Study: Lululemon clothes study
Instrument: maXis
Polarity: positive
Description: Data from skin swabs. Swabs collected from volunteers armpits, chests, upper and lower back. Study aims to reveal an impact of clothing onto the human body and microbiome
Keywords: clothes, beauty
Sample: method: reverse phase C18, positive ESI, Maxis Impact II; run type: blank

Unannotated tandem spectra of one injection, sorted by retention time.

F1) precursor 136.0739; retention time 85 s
M/Z	118.9423	136.0738
Relative	11	100

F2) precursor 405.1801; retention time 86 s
M/Z	127.1141	143.1047	167.0687	168.0793	181.0525	199.0643	200.0691	207.0843	217.0770	218.0822	223.0390	227.0641	235.0576	236.0785	239.2037	245.0705	263.0835	314.1482	357.1642	359.1766	368.1125	403.1274
Relative	19	28	19	24	20	30	20	21	70	23	22	21	28	20	23	100	46	20	30	46	24	20

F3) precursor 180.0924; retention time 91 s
M/Z	116.9807	151.1087	155.1006	161.1252	163.0801	164.0734	171.0878
Relative	36	87	51	82	77	56	100

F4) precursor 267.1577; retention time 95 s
M/Z	114.1398	121.0847	123.0429	125.0992	130.9985	144.0640	150.1310	153.0956	162.0972	205.1145	209.1212	227.0632	231.1113	235.0821	249.0734	249.1443	251.1836	267.1565
Relative	33	18	23	23	16	23	21	17	22	20	13	21	26	16	25	25	18	100

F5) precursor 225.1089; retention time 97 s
M/Z	95.0554	97.0657	113.0934	127.0760	133.0970	139.0741	139.1094	149.1007	151.0769	158.9987	159.9669	178.0495	184.1003	189.0920	200.9632	205.1147	206.1170	207.0788	209.1156	221.0717	223.0927	225.1107
Relative	14	20	21	21	17	17	27	16	18	17	14	18	23	22	20	16	18	18	15	22	16	100

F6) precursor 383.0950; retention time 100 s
M/Z	139.0694	169.0852	181.0838	183.0917	195.0643	198.8906	216.1046	222.0883	223.0997	225.1120	226.1068	227.0932	227.1262	239.0774	245.0136	266.9944	307.1564	323.0345	338.0849	365.3019	381.2278	383.0919
Relative	21	22	54	52	14	21	25	17	25	100	16	18	19	33	19	20	23	19	39	27	22	62

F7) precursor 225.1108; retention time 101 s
M/Z	109.1032	114.0932	149.1030	195.0755	202.9810	209.0838	214.0107	225.1084
Relative	19	21	5	13	16	23	18	100

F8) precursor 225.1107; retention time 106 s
M/Z	114.0951	123.1179	124.9788	135.0754	140.1186	140.9898	141.9800	149.0980	151.0375	153.0880	165.0848	179.0631	183.1393	190.1228	191.1071	193.0473	203.0603	207.0641	207.1128	208.1401	209.0836	225.1096
Relative	45	27	20	17	23	29	21	39	19	21	17	27	24	16	25	20	20	23	25	19	24	100

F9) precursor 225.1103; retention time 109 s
M/Z	97.0306	109.1097	111.0822	119.0491	127.1189	133.1064	137.0550	139.1143	161.9632	165.0956	168.0152	168.0539	179.1037	181.1269	182.0742	185.0773	191.1407	207.1364	209.1476	209.1677	211.0903	225.1099
Relative	14	19	19	13	16	16	15	17	19	12	14	15	14	14	17	23	11	13	17	10	17	100

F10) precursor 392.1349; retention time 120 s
M/Z	87.0438	94.0386	123.0495	157.1232	165.0567	167.0687	182.0603	191.0632	192.0719	193.0474	193.0832	207.0126	223.0697	223.0918	237.0647	247.0752	265.1363	275.0659	285.1141	303.0838	304.0822	305.0866
Relative	25	30	20	26	21	26	29	20	17	17	41	18	22	27	20	20	21	21	17	100	29	18

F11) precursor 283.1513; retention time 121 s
M/Z	109.0676	114.0842	127.0757	127.1228	139.0385	153.0188	159.1137	191.1453	223.0950	224.0926	238.1817	242.0483	245.0286	251.1198	265.1098	266.1419	275.0862	281.1461	283.1483
Relative	29	22	31	31	22	20	30	24	31	21	25	21	22	37	15	18	34	12	100

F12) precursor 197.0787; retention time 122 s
M/Z	93.0709	111.0821	137.0595	167.0329	169.1398	179.0635	179.1168	181.1240	188.9744	197.0776
Relative	20	17	16	20	30	23	16	19	21	100

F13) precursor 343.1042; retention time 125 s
M/Z	99.0456	107.0454	148.0496	163.0520	163.0851	171.0981	181.0534	185.1013	194.0533	195.0644	206.0683	211.0748	224.0426	235.0760	241.0863	263.1460	273.0880	274.0860	285.1054	290.1161	324.1810	327.0847
Relative	47	45	47	57	55	42	58	43	100	62	53	90	45	47	53	53	50	47	53	48	45	57

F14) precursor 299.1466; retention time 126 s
M/Z	105.0704	116.0713	122.0641	139.0741	143.1048	159.0464	169.0800	177.0570	199.0143	205.1174	225.0960	234.1274	257.0374	264.0610	264.1322	265.0943	280.1627	283.0769	283.1737	297.2144	297.2385	299.1449
Relative	21	20	22	19	18	22	22	17	21	23	28	19	27	25	18	26	19	22	52	20	23	100

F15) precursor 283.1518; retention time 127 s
M/Z	97.0363	137.0594	138.0685	170.0578	173.0496	184.1192	187.0492	225.1141	238.1425	241.0988	243.1285	247.1319	258.0955	261.1438	265.0458	265.1344	267.1216	271.1040	274.0763	277.0316	281.1036	283.1504
Relative	34	23	21	20	12	11	22	14	20	18	20	17	21	12	12	20	15	21	26	13	14	100

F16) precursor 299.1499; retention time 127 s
M/Z	109.0970	130.1157	131.0784	137.0594	163.0063	167.0380	186.0646	212.0575	236.0114	247.1305	255.0364	264.1324	277.0515	279.1138	283.1776	283.2580	284.1985	287.1086	292.1279	297.1395	297.1837	299.1461
Relative	34	23	27	18	24	24	18	38	27	30	21	19	21	20	24	22	28	29	33	22	33	100

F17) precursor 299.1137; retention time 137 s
M/Z	124.9922	129.0546	131.0486	133.1061	139.0693	146.9997	153.0591	155.0284	158.9960	163.0773	176.0831	177.0613	179.0375	185.0793	189.0059	197.0843	209.0836	245.1039	259.0633	268.0677	268.1214	277.0757
Relative	27	27	24	28	27	26	26	29	32	23	24	28	26	46	29	28	78	26	47	100	35	69

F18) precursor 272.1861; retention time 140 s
M/Z	85.0636	123.1181	124.0945	137.0990	139.0741	152.0600	155.1079	165.0913	171.1319	177.0888	181.0354	181.0890	183.0991	186.0840	191.0137	205.0461	235.1340	239.1237	253.1578	254.1180	255.1229	272.1840
Relative	24	21	22	19	22	26	16	18	17	15	22	17	17	17	24	16	16	24	17	17	22	100

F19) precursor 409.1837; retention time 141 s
M/Z	168.0791	193.0860	215.0225	221.0210	221.0950	236.1058	239.1049	241.1401	248.0683	251.1281	259.0749	263.0874	267.0918	278.1541	291.0764	313.1392	322.1471	322.6548	360.1018	372.1926	393.2955	409.1849
Relative	9	9	8	7	7	6	6	9	7	13	7	8	9	8	9	12	8	9	6	6	7	100

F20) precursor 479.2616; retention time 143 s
M/Z	99.0354	127.0375	177.0536	185.0817	187.0459	195.0639	205.0399	217.0859	225.0297	233.0645	241.0950	241.1417	251.1244	252.1270	267.1351	268.1209	276.0406	323.1367	327.0201	375.1410	414.9394	476.2620
Relative	7	7	16	8	7	6	8	7	7	7	8	6	100	28	7	10	7	6	7	7	8	6

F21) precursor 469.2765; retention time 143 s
M/Z	150.9492	156.0713	170.0053	209.0775	227.1077	227.1377	241.1398	249.1199	251.1231	252.0422	252.1270	253.1373	258.0691	267.1182	268.0623	269.0701	283.1607	290.0984	297.1313	431.1089	444.1572	467.1944
Relative	12	10	10	16	14	11	50	14	100	13	27	10	16	11	11	10	15	13	11	11	10	12

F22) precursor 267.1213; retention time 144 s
M/Z	123.0803	126.0765	135.0776	145.0623	145.1055	151.1133	153.0855	171.1291	179.1084	181.0813	185.1146	191.1115	203.0971	213.1256	221.1483	231.0958	231.1355	249.1106	249.1521	250.1490	259.9988	267.1211
Relative	14	21	14	18	18	14	21	16	15	12	22	15	19	12	16	14	12	12	15	12	17	100

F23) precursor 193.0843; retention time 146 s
M/Z	98.0630	107.0825	149.0958	157.1259	161.0645	193.0862
Relative	25	25	17	25	16	100

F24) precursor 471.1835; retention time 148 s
M/Z	137.0198	173.0878	189.0509	209.0723	245.0948	259.0805	261.0761	265.1382	267.1150	282.1295	283.1526	284.1501	299.1368	303.1248	321.0620	324.1488	343.1461	376.1301	412.6638	441.1668	455.2057	471.1857
Relative	12	11	14	12	15	14	14	20	14	12	23	13	12	12	12	13	11	11	13	12	15	100

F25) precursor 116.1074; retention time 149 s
M/Z	99.0515	116.1070
Relative	22	100

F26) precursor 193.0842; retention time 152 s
M/Z	127.0848	151.1109	174.9880	175.0802	175.1092	175.1435	193.0832
Relative	21	25	13	14	28	20	100

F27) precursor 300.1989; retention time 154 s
M/Z	99.0845	102.0878	149.0587	150.0637	173.0902	185.0987	187.0750	189.1303	191.1042	193.1397	202.1064	203.0683	204.0748	215.1075	221.0835	229.1447	237.1661	245.1175	246.1194	263.1234	281.1369	282.1462
Relative	28	54	57	32	62	26	29	25	43	41	27	100	29	28	35	30	31	43	59	26	31	31

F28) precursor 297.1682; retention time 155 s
M/Z	97.1010	102.0911	111.0526	119.0398	131.0487	133.0499	143.1048	149.0568	173.0662	173.0972	185.0932	196.2288	203.0704	205.0813	209.0637	217.1229	237.0956	245.1202	255.0299	278.1031	293.0475	297.1657
Relative	15	16	13	14	14	23	13	13	14	14	13	13	40	14	15	14	16	30	15	17	13	100

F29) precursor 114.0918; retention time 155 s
M/Z	97.0696	114.0909
Relative	12	100

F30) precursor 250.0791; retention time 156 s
M/Z	109.0242	111.0422	119.0924	133.0477	138.0965	145.1010	175.1306	184.8549	185.0797	189.0975	190.0599	191.1046	199.1520	203.0237	219.1129	223.0214	231.0993	231.1496	232.0934	232.1449	233.0743	250.0784
Relative	14	33	41	31	36	23	38	17	20	31	35	22	27	29	35	26	23	21	21	22	43	100

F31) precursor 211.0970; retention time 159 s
M/Z	99.0435	107.0892	109.1031	110.0683	119.0835	131.0850	139.0411	148.0470	153.0979	157.1756	163.0671	168.1024	173.0493	175.1514	179.0764	180.0692	193.1234	194.1114	195.0837	195.1059	209.1153	211.0935
Relative	63	33	28	39	33	19	36	25	20	27	20	29	27	28	28	20	52	22	24	26	35	100

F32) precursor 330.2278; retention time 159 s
M/Z	102.0910	105.0294	137.0621	149.0615	151.0375	153.0905	163.0782	164.0782	173.1305	175.0352	177.0430	179.0632	187.1252	189.0888	190.1091	207.1039	207.1358	214.1358	275.1973	281.0831	297.1558	328.0949
Relative	48	48	71	79	58	47	100	45	44	70	47	50	45	94	45	92	47	53	45	45	45	52

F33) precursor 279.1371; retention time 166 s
M/Z	115.0394	117.0754	123.1158	127.0378	157.0634	157.1208	165.0952	166.0125	185.0985	187.1335	205.0375	211.0791	227.1862	229.0571	237.0918	244.1602	258.0920	259.1104	261.1339	263.1812	267.0888	279.1336
Relative	36	29	25	29	24	41	36	30	25	26	24	27	32	26	50	25	38	25	32	28	25	100

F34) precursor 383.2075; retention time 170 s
M/Z	101.0696	123.0432	135.0804	140.0884	141.0636	152.1093	158.1087	173.0943	183.0994	195.1232	204.0695	219.1014	254.1511	295.1483	300.1542	304.2010	337.1562	349.2270	360.2730	365.1888	381.1881	383.2029
Relative	27	24	26	25	23	23	21	22	26	28	21	24	31	24	26	23	25	26	22	33	39	100

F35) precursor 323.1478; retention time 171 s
M/Z	95.0866	105.1093	109.0639	114.0720	115.1166	139.1213	166.0436	181.0759	191.1434	198.0802	199.0568	210.1279	211.0990	243.0201	262.1588	279.1640	293.1741	306.1353	307.1800	316.0579	321.1017	323.1473
Relative	26	19	18	20	22	18	26	18	18	20	20	20	23	22	18	29	18	26	28	26	20	100

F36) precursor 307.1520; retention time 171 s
M/Z	91.0541	115.0823	131.0830	153.1302	157.0686	157.0985	167.0329	167.1044	169.0880	185.0853	193.1363	209.0811	232.0765	235.0884	251.1144	265.0686	266.1104	269.0324	273.1902	288.2031	291.1299	307.1498
Relative	13	14	15	18	12	14	18	14	15	14	20	14	14	15	20	13	15	13	13	16	19	100

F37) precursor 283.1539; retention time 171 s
M/Z	89.0603	101.0624	120.0789	121.0285	123.0421	123.1005	140.1024	143.0739	149.0959	153.0563	154.0928	167.0767	177.0890	183.0993	185.1313	198.1193	219.1189	248.1316	265.1433	266.1550	281.1437	283.1531
Relative	13	14	14	14	17	13	16	12	14	12	14	14	13	16	14	13	14	17	20	15	13	100

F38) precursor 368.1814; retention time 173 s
M/Z	97.0657	122.0817	123.0717	125.0633	159.1192	175.0821	180.1042	181.0490	183.1019	191.1426	203.1145	218.1301	227.0904	236.0974	236.1397	236.1888	237.1401	315.2047	348.1977	351.2149	366.1959	368.1822
Relative	3	3	3	3	3	3	4	5	3	4	3	14	3	3	100	3	13	3	4	4	5	12

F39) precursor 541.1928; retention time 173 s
M/Z	125.0636	151.0377	181.0499	181.0761	182.0524	207.0673	209.0856	209.1098	211.0987	219.1335	228.0517	255.1508	261.1115	267.1531	279.1194	283.1503	289.1079	325.0944	331.1489	343.1646	366.0219	467.2492
Relative	12	12	100	17	11	15	12	12	11	14	11	15	12	15	18	16	11	20	28	11	12	11

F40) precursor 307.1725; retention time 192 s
M/Z	113.0609	114.0656	126.9187	127.0758	127.1005	133.0912	133.0996	135.0777	139.0739	151.0448	177.1257	191.0987	198.0936	237.1074	244.1724	245.1599	263.1082	271.0411	271.1854	273.1436	280.0489	289.1701
Relative	100	16	3	3	4	3	4	3	5	5	5	3	4	5	4	3	5	3	3	4	5	5

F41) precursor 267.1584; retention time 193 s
M/Z	79.0554	101.0553	123.0406	137.0989	147.1156	153.0930	155.0755	163.1106	173.0624	175.1066	178.1211	187.1116	189.0939	189.1301	191.1060	207.1364	218.0939	223.1282	231.1342	248.1061	249.1446	250.1492
Relative	55	45	46	42	45	52	48	45	43	40	48	40	46	46	52	100	43	43	40	51	49	45

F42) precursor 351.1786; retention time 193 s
M/Z	127.0781	157.1008	177.0663	177.0948	179.1005	193.1581	197.2090	201.0448	211.1447	237.1107	243.1001	259.0878	267.0906	270.0978	286.1743	307.1632	331.1306	334.1344	335.2127	349.1554	349.1923	351.1783
Relative	15	12	18	15	14	12	16	11	15	11	11	17	16	16	12	11	11	13	12	11	14	100

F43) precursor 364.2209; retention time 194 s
M/Z	123.0848	123.1163	139.0387	141.0939	153.0905	167.0687	172.1049	216.1208	217.1626	234.1302	238.0776	248.1395	249.1392	271.1035	281.0932	309.2035	325.1172	327.1672	345.1407	347.1801	362.1759	364.2234
Relative	46	41	42	47	45	42	46	42	46	42	49	100	41	54	43	43	41	45	53	49	46	86

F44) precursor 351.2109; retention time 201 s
M/Z	85.0654	109.0699	138.1152	157.1033	167.1111	181.0525	193.0862	195.1020	207.1015	214.1068	231.1445	253.1072	267.0921	278.1894	292.1548	332.1100	333.1646	334.1673	334.2122	341.6719	349.1870	351.2112
Relative	13	13	16	14	14	14	13	15	13	14	13	14	13	14	13	13	15	14	22	16	17	100

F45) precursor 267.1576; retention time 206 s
M/Z	95.0476	105.0349	105.0704	109.0638	153.0957	161.0974	167.1075	193.0824	199.0284	202.0658	203.1401	205.1204	220.0839	231.1115	243.0943	245.0481	248.1127	249.0627	249.1930	251.1305	251.1686	267.1553
Relative	20	17	18	15	16	21	20	17	19	16	17	17	17	19	16	17	22	18	21	18	21	100

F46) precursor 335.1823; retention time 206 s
M/Z	97.0638	118.0861	121.0980	122.0422	131.0898	137.0588	138.0615	138.0942	151.1014	158.0985	167.0688	171.1138	181.1266	229.1206	275.0761	281.1904	291.0974	327.2073	333.0703	333.1323	333.1738	335.1833
Relative	19	20	16	29	25	31	16	25	18	16	24	16	22	16	16	20	16	17	30	16	19	100

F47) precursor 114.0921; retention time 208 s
M/Z	114.0919	114.1870	114.2913
Relative	100	10	7

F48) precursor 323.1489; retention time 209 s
M/Z	99.0992	125.0994	134.1054	160.0981	182.0956	183.0978	189.1113	218.1649	226.1313	233.1141	243.1038	243.1411	277.0683	279.1173	287.2067	288.1998	289.0863	305.1777	308.0965	310.0992	321.1665	323.1473
Relative	10	9	11	12	12	10	10	10	10	12	15	13	11	9	11	10	11	11	11	15	16	100

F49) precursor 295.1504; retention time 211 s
M/Z	128.0771	133.1017	136.0681	137.1295	149.0473	157.1111	181.0865	183.0912	195.1036	209.1215	211.0728	211.1046	211.1654	217.1572	259.0242	259.1685	276.1887	278.1400	278.1898	278.8811	287.1324	295.1490
Relative	16	28	22	24	21	23	35	29	29	17	23	22	23	24	19	20	18	17	17	23	18	100

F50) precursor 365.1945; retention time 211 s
M/Z	99.0457	135.0803	162.1000	163.0801	165.0903	175.1360	181.0902	183.0981	203.0721	203.1090	207.1018	209.1100	233.1323	235.0977	252.1348	322.2158	345.2070	347.1781	349.1986	363.1860	363.2462	365.1965
Relative	18	13	16	13	13	17	15	21	15	13	15	16	13	17	13	14	15	18	18	27	17	100

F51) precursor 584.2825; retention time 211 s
M/Z	179.0742	181.0475	184.0752	195.0674	197.1171	199.0988	209.0812	211.1017	240.1166	247.1633	267.1673	283.0819	293.0750	296.1137	301.1208	301.1485	313.0836	341.0726	546.2797	582.2914	582.3376	584.2884
Relative	20	42	99	26	19	22	18	18	19	18	24	23	18	20	23	18	24	18	28	20	21	100

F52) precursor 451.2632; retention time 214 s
M/Z	101.0694	109.1094	127.0759	137.0934	155.1376	173.0861	180.0746	231.1294	247.0893	249.1470	265.1036	282.1493	329.1298	369.1410	383.1732	393.2234	413.2323	419.1918	433.2535	435.2748	449.2386	451.2627
Relative	15	15	16	15	15	15	15	19	18	23	26	20	15	15	19	15	16	17	20	24	26	100

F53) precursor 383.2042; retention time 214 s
M/Z	85.0286	109.0976	111.0840	124.0389	125.0613	160.0902	167.1089	219.0950	229.0693	236.1089	277.1175	279.1700	291.2160	297.1284	301.1964	333.1741	339.2319	359.1353	375.1918	381.1883	381.2209	383.1995
Relative	33	30	35	40	30	29	28	33	43	30	50	29	35	29	33	30	29	38	38	50	68	100

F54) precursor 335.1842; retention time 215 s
M/Z	85.0286	85.0800	95.0902	109.0719	127.0400	149.0672	165.0951	175.1093	185.0904	187.0571	193.1194	201.1381	222.1239	233.0984	238.1453	250.1205	250.1294	255.1601	256.0962	289.1423	291.2296	335.1851
Relative	15	16	14	15	15	16	14	15	18	14	16	17	16	14	14	18	15	15	15	17	14	100

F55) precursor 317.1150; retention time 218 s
M/Z	102.0609	107.0490	108.0512	114.0867	115.0416	126.0991	131.0236	139.1117	141.0586	176.0357	177.0138	181.0435	203.1230	211.0929	239.1730	249.0285	251.0935	255.0777	283.1976	288.0981	315.1765	317.1144
Relative	17	44	20	17	18	20	17	19	16	16	16	16	17	16	19	27	18	16	20	34	19	100

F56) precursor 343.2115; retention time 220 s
M/Z	83.0479	126.1304	137.0757	167.1409	169.1267	175.1463	177.1153	179.1060	187.1526	209.1040	210.1333	231.0901	243.1252	247.1756	270.0490	297.1080	307.1827	309.2130	325.1441	326.1969	327.1837	341.2635
Relative	44	35	35	39	43	37	38	56	38	39	40	38	39	48	37	45	37	40	52	40	100	62

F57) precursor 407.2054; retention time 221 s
M/Z	85.0598	113.0572	122.1057	163.0746	173.1514	190.9914	197.1234	205.0772	226.1127	234.0752	249.1101	251.1267	252.1320	258.0853	259.0909	279.1332	293.1346	389.2637	399.2419	405.1856	405.2180	407.2022
Relative	7	7	8	7	8	10	9	10	7	8	8	32	11	7	7	7	22	9	7	17	11	100

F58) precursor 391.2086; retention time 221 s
M/Z	83.0496	165.0899	167.0763	172.0499	177.1310	184.0729	185.0875	185.1336	187.0951	201.0899	203.0886	231.1190	239.8476	262.1837	263.1617	309.1277	373.1642	373.2045	375.2300	389.1926	389.2468	391.2074
Relative	17	20	22	24	17	19	19	20	19	19	17	19	19	21	20	20	20	41	20	17	27	100

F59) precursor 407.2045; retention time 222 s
M/Z	99.0673	101.0954	133.1015	141.0514	142.1367	155.1088	165.0900	173.1568	177.0807	179.1032	180.1200	185.0849	203.1171	220.1486	233.1105	251.0954	251.1278	375.1879	389.1623	389.2149	405.1915	407.2026
Relative	12	12	13	12	15	12	13	13	14	12	12	14	12	19	14	13	36	13	14	13	12	100

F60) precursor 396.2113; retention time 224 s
M/Z	105.9542	109.0700	123.0254	129.0865	145.1010	164.1194	166.0820	209.1128	213.1145	218.1216	221.9907	224.1351	225.1079	229.0152	230.0773	237.0988	251.0892	264.1673	265.1867	283.2044	315.2014	320.1920
Relative	24	19	19	21	23	20	22	19	19	41	22	22	22	19	22	23	26	100	20	22	29	23

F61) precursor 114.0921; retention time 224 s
M/Z	96.0833	114.0921
Relative	12	100

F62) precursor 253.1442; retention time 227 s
M/Z	100.0749	101.0622	107.0908	111.0842	125.0503	149.0983	153.0390	165.0953	168.1415	169.0724	175.1148	195.0803	206.8324	210.1248	216.1048	217.0866	224.1420	225.1515	234.1214	235.1281	235.1641	253.1403
Relative	36	38	42	26	28	28	47	30	30	31	26	56	34	26	33	33	71	33	39	27	27	100

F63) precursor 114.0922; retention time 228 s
M/Z	110.6982	114.0914
Relative	2	100
